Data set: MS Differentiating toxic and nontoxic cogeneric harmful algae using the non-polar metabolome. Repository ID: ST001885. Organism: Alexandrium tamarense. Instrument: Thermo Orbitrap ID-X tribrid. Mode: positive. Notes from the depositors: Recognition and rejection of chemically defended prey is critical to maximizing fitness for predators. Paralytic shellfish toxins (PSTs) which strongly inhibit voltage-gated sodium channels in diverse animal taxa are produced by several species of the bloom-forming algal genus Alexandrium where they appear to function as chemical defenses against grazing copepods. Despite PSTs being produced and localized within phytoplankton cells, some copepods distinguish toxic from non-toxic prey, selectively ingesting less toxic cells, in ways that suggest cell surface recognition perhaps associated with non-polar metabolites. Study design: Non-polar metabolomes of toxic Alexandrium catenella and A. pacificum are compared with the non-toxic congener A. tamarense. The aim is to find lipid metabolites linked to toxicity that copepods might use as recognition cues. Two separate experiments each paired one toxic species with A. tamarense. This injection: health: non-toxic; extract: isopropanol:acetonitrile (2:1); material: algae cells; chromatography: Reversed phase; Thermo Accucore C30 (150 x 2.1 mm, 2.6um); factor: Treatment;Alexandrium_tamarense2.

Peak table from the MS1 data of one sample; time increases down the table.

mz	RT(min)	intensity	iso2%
634.541	4.81	2.3e6	11
313.274	4.81	8.9e5	-
931.964	4.81	8.5e5	-
721.646	4.81	6.3e5	-
173.448	4.81	6.1e5	-
618.509	4.82	1.0e6	-
1067.969	4.82	7.0e5	37
1115.924	4.83	5.6e6	32
580.614	4.83	1.9e6	-
1344.987	4.83	1.1e6	35
566.598	4.84	3.3e6	9
1225.956	4.84	1.8e6	42
1141.940	4.84	1.4e6	41
1268.956	4.84	1.2e6	44
840.587	4.84	9.8e5	25
1301.987	4.84	8.1e5	57
998.708	4.84	7.3e5	-
1178.800	4.84	6.4e5	37
791.549	4.84	6.1e5	-
747.662	4.84	4.2e6	14
1294.972	4.84	2.5e6	40
615.498	4.84	2.2e6	12
597.488	4.84	1.3e6	-
524.551	4.84	6.6e5	-
1342.927	4.85	5.6e6	46
1251.972	4.85	1.7e6	40
1102.849	4.85	9.3e5	35
778.590	4.86	4.6e6	16
1427.021	4.86	3.8e6	41
736.543	4.86	3.1e6	16
660.556	4.86	3.0e6	-
1299.927	4.86	8.2e5	39
568.494	4.86	6.7e5	-
722.527	4.86	6.7e5	-
1370.958	4.87	2.2e6	50
685.436	4.87	1.5e6	16
813.585	4.87	1.2e6	15
707.491	4.87	9.9e5	-
1004.755	4.87	8.6e5	30
934.677	4.87	7.7e5	19
964.666	4.87	6.5e5	-
702.567	4.89	7.4e5	-
786.603	4.90	1.5e6	24
763.527	4.90	1.4e6	24
732.556	4.92	1.9e6	17
416.373	4.92	6.2e5	-
960.692	4.93	1.5e6	20
478.389	4.93	1.4e6	-
1044.786	4.93	1.1e6	32
988.724	4.93	1.1e6	25
1030.771	4.94	1.6e6	27
630.546	4.94	9.9e5	-
565.423	4.94	7.7e5	-
1068.786	4.95	1.2e6	37
588.520	4.95	7.2e5	-
731.666	4.95	6.6e5	19
1054.771	4.95	1.6e6	21
1012.724	4.95	8.8e5	31
778.560	4.95	6.6e5	-
984.692	4.96	1.8e6	29
1151.940	4.96	1.1e6	28
587.465	4.97	4.2e6	7
644.525	4.97	1.4e6	9
780.575	4.97	1.0e6	14
547.472	4.97	9.7e5	-
670.541	4.99	7.1e5	-
907.713	4.99	6.5e5	17
811.546	4.99	6.5e5	16
479.493	5.00	3.0e6	7
566.598	5.00	1.9e6	-
747.661	5.00	1.6e6	16
436.342	5.00	1.4e6	-
804.575	5.00	1.3e6	-
580.614	5.00	1.2e6	9
786.646	5.00	9.7e5	16
687.496	5.01	4.1e6	13
661.480	5.01	3.4e6	12
685.560	5.01	9.8e5	-
789.564	5.01	7.0e5	14
710.572	5.02	2.5e6	10
974.708	5.04	6.1e5	74
1002.739	5.05	6.1e5	-
732.556	5.06	1.7e6	-
692.619	5.07	2.8e6	10
706.635	5.07	2.0e6	9
287.201	5.07	1.2e6	-
660.556	5.08	3.4e6	-
588.499	5.08	2.4e6	11
1251.971	5.08	2.1e6	41
684.556	5.08	2.0e6	-
615.498	5.08	1.8e6	-
560.467	5.08	1.6e6	8
622.541	5.08	1.5e6	10
650.572	5.08	1.3e6	12
597.488	5.08	8.7e5	-
313.274	5.08	7.4e5	-
630.546	5.09	1.4e6	-
628.551	5.09	7.0e5	-
1024.724	5.10	1.2e6	30
774.601	5.10	7.7e5	-
